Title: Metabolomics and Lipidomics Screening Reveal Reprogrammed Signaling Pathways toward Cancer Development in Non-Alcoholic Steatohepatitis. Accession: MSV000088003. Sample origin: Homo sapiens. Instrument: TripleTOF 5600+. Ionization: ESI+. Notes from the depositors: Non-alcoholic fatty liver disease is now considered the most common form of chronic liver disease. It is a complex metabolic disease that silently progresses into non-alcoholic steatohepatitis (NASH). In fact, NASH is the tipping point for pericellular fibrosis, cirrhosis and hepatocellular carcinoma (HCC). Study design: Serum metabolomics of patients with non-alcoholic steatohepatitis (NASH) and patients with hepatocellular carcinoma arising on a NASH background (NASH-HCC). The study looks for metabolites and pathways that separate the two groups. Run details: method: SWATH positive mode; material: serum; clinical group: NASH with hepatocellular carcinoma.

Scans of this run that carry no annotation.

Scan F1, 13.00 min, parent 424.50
strong (>30%): 414.3011 415.3044
medium (5-30%): 133.1020 177.1218 185.1217 213.1653 295.1092 321.2605 339.2683 341.0232 341.2478 359.2599 384.0743 405.2607 407.2029 407.2717 412.2965 413.2006 413.2873 415.1882 419.0907 421.2752

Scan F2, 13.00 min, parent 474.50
strong (>30%): 341.0172 414.2986 445.1192 464.2826 472.3090
medium (5-30%): 147.0652 221.0823 281.0530 295.1019 321.2562 339.2707 369.1201 412.2822 415.3056 429.0847 430.0898 431.2958 446.1310 447.1070 465.1764 465.2812 466.2990

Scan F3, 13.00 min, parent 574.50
strong (>30%): 285.1221 299.1377 568.2429 569.2511
medium (5-30%): 267.1097 282.1127 286.1265 287.1360 300.1422 301.1501 490.2084 491.2125 495.2144 508.2196 550.2291 551.2491 560.2425 561.2590 563.2539 567.2612 570.2403 571.2516

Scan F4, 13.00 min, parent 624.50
strong (>30%): 299.1420 355.0716 381.3155 399.3232 575.3555 607.2600 610.1880 611.1984 611.3822
medium (5-30%): 300.1415 401.3055 414.3064 417.3395 557.3461 576.3690 601.2675 605.2773 612.1895 612.3790 613.3068 617.2644 620.4062

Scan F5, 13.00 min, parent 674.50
strong (>30%): 299.1385 315.1003 429.1613 491.3080 511.1967 529.2083 547.2194 629.2241 647.2322 651.2767 657.2391 665.2399 667.3487 668.3458 671.2159
medium (5-30%): 333.1437 530.2157 587.2217 630.2266 649.2449 652.2673 666.2541

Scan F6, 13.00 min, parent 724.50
strong (>30%): 515.0997 703.1888 719.2330 721.2081 722.2008
medium (5-30%): 86.0948 120.0782 129.1019 130.0606 159.0891 245.0714 311.0144 499.1134 516.1083 517.1093 704.1936 704.3751 705.2255 705.3007 706.2957 710.1578 719.3752

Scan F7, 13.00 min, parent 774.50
strong (>30%): 70.0638 86.0956 120.0784 129.1000 130.0598 136.0749 159.0919 217.0804 245.0750 759.2691 759.4144 762.9012 763.3958 763.8932 764.4863 767.4348 771.3753 772.4091 772.9423
medium (5-30%): 683.8765 719.3877 757.4183

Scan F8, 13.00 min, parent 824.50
strong (>30%): 70.0641 86.0951 120.0805 129.1008 159.0905 217.0788 683.8632 762.8976 763.3974 773.4166 803.2879 804.4144 805.4272 805.5546 806.6191 806.8016 807.4105 808.4235 808.9925 815.4175 821.4432 821.7762

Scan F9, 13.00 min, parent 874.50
strong (>30%): 86.0948 120.0786 129.1001 159.0905 763.3892 851.8292 852.9630 853.1599 854.0182 854.2639 854.4427 854.9690 855.4546 855.5648 855.6895 856.6926 856.7928 856.9209 863.9771 864.2408 866.4628
medium (5-30%): 860.4852

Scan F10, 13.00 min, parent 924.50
strong (>30%): 908.0870 908.8032 909.2573 909.3553 909.4529 910.7135 911.9646 912.1263
medium (5-30%): 366.1370 907.4633 907.9670 908.1732 910.0228 910.2281 910.5154 910.9082 912.8138 913.3531 913.5109 914.5311 914.8180 919.2101

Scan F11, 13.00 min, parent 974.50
strong (>30%): 366.1396 657.2330 969.0532 970.3549 970.5587 970.6880 970.8661 971.4724 972.0439 972.1568 972.7353 972.8735
medium (5-30%): 204.0850 966.4815 969.2098 969.3201 969.5821 970.2402 970.4567 971.7922 971.8909 972.4312

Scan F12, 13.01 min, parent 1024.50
strong (>30%): 1005.2226 1005.3473 1006.7265 1007.4576 1008.0427 1008.2071 1009.5877 1009.7336 1010.3070
medium (5-30%): 366.1394 657.2312 1003.6993 1006.2363 1006.4116 1006.5233 1008.5012 1008.8887 1009.2689 1010.5004 1010.9893 1011.1144 1012.0106
